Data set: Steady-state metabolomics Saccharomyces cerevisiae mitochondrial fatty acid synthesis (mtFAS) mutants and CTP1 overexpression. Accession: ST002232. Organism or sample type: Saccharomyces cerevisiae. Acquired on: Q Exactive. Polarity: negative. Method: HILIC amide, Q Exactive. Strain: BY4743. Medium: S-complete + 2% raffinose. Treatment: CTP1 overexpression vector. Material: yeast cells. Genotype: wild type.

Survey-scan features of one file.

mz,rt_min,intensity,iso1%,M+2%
230.067,10.88,1.5e6,-,-
290.981,10.88,8.7e6,11,-
182.987,10.88,1.4e6,-,-
488.179,10.89,3.6e6,-,-
336.039,10.89,1.9e6,-,-
146.041,10.89,9.1e6,-,-
128.031,10.89,2.2e6,-,-
101.025,10.90,1.7e6,-,-
82.030,10.90,1.4e6,-,-
129.044,10.90,2.1e6,-,-
408.151,10.90,2.0e6,-,-
106.041,10.91,4.3e6,-,-
109.041,10.91,3.0e6,-,-
125.036,10.91,2.2e6,-,-
111.020,10.91,1.4e6,-,-
165.960,10.91,4.2e6,-,-
82.030,10.91,1.5e6,-,-
127.056,10.91,1.5e6,-,-
310.054,10.91,1.4e6,-,-
201.052,10.91,1.3e6,-,-
145.988,10.91,1.3e6,-,-
314.097,10.92,2.2e6,-,-
84.046,10.92,1.8e6,-,-
115.921,10.92,8.3e6,-,-
128.031,10.92,2.4e6,-,-
114.056,10.92,2.3e6,-,-
303.029,10.93,5.3e6,10,-
129.044,10.94,2.3e6,-,-
96.960,10.94,1.3e6,-,-
304.013,10.95,8.6e6,-,-
82.030,10.95,1.8e6,-,-
104.061,10.95,1.4e6,-,-
128.031,10.96,2.9e6,-,-
348.035,10.97,2.1e6,-,-
106.041,10.97,8.0e6,-,-
696.144,10.97,6.6e6,28,-
128.055,10.97,1.4e6,-,-
146.058,10.98,1.5e6,-,-
188.002,10.98,2.0e6,-,-
257.043,10.98,1.4e6,-,-
100.934,10.98,5.6e6,-,-
146.067,10.98,4.3e6,-,-
417.151,10.98,1.6e6,-,-
174.971,10.99,4.1e6,-,-
130.040,10.99,3.8e6,-,-
286.002,10.99,2.4e6,-,-
72.009,11.00,2.4e6,-,-
84.046,11.00,2.0e6,-,-
146.059,11.00,1.7e6,-,-
349.019,11.00,5.1e6,-,-
146.038,11.00,5.0e6,-,-
351.014,11.00,2.1e6,-,-
146.107,11.00,1.9e6,-,-
100.041,11.01,1.7e6,-,-
316.084,11.01,1.7e6,-,-
334.071,11.01,1.6e6,-,-
315.069,11.02,3.0e6,-,-
129.044,11.02,2.8e6,-,-
129.033,11.02,2.3e6,-,-
317.044,11.02,1.5e6,-,-
334.019,11.02,1.4e6,-,-
82.030,11.02,1.8e6,-,-
147.043,11.03,5.3e6,-,-
99.926,11.03,3.4e6,-,-
504.173,11.03,3.2e6,-,-
130.041,11.03,3.4e6,-,-
262.002,11.03,2.2e6,-,-
331.055,11.04,6.2e6,-,-
129.020,11.04,3.6e6,-,-
383.104,11.04,1.9e6,-,-
288.120,11.04,1.7e6,-,-
275.034,11.05,1.3e6,-,-
114.020,11.05,6.2e6,-,-
101.025,11.06,2.1e6,-,-
95.025,11.06,2.0e6,-,-
254.078,11.06,1.4e6,-,-
272.089,11.07,2.9e6,-,-
111.020,11.07,2.0e6,-,-
112.938,11.07,4.2e6,-,-
128.031,11.07,2.9e6,-,-
82.030,11.08,1.7e6,-,-
162.041,11.09,4.6e6,-,-
359.030,11.09,3.3e6,-,-
357.035,11.09,8.2e6,-,-
288.066,11.09,1.4e6,-,-
350.016,11.10,4.8e6,-,-
246.043,11.10,3.7e6,-,-
358.033,11.10,7.1e6,-,-
129.044,11.11,1.6e6,-,-
247.094,11.11,1.4e6,-,-
112.938,11.11,5.4e6,-,-
128.031,11.11,1.7e6,-,-
74.027,11.11,1.5e6,-,-
114.056,11.12,2.8e6,-,-
88.043,11.13,8.3e6,-,-
335.003,11.13,2.6e6,-,-
317.039,11.13,1.7e6,-,-
336.001,11.14,5.7e6,-,-
164.072,11.14,1.8e6,-,-
386.033,11.14,1.3e6,-,-
